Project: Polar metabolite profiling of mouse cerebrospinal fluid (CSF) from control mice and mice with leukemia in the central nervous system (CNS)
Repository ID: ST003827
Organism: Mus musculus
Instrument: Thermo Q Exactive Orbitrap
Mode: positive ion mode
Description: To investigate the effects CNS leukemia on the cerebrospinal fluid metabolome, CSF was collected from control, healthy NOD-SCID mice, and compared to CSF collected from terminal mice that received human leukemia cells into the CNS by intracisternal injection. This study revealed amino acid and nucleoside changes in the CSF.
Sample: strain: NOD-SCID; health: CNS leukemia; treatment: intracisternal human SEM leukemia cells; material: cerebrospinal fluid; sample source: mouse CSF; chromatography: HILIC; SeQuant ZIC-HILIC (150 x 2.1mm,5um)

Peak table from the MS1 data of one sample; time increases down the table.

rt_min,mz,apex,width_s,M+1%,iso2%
8.55,269.112,9.7e5,35,-,-
8.55,315.080,9.6e5,17,-,-
8.55,314.053,8.6e5,8,-,-
8.55,333.128,8.2e5,124,-,-
8.55,342.048,8.1e5,14,-,-
8.55,226.081,7.6e5,11,-,-
8.55,263.024,7.2e5,8,-,-
8.55,293.133,7.1e5,149,-,-
8.55,328.103,6.8e5,44,-,-
8.55,343.113,6.5e5,44,-,-
8.55,218.079,6.3e5,6,-,-
8.55,222.116,6.2e5,16,-,-
8.55,268.081,6.0e5,10,-,-
8.55,127.086,6.0e5,21,-,-
8.55,120.069,5.5e5,13,-,-
8.55,295.050,4.9e5,8,-,-
8.55,331.043,4.7e5,16,-,-
8.55,332.063,4.3e5,8,-,-
8.55,325.092,4.2e5,11,-,-
8.55,284.123,4.0e5,16,-,-
8.58,181.060,2.4e6,11,-,-
8.58,277.102,2.2e6,19,-,-
8.58,360.092,2.0e6,21,-,-
8.58,320.097,2.0e6,17,-,-
8.58,86.060,1.8e6,19,-,-
8.58,363.091,1.6e6,21,-,-
8.58,153.066,1.6e6,19,-,-
8.58,361.171,1.5e6,13,-,-
8.58,103.039,1.2e6,16,-,-
8.58,188.091,1.0e6,16,-,-
8.58,299.086,1.0e6,21,-,-
8.58,377.118,7.7e5,86,-,-
8.58,374.107,7.5e5,73,-,-
8.58,286.055,7.4e5,11,-,-
8.58,303.048,6.9e5,11,-,-
8.58,125.034,6.5e5,11,-,-
8.58,163.050,6.0e5,8,-,-
8.58,414.102,5.7e5,19,-,-
8.58,376.123,4.6e5,43,-,-
8.58,148.087,4.1e5,22,-,-
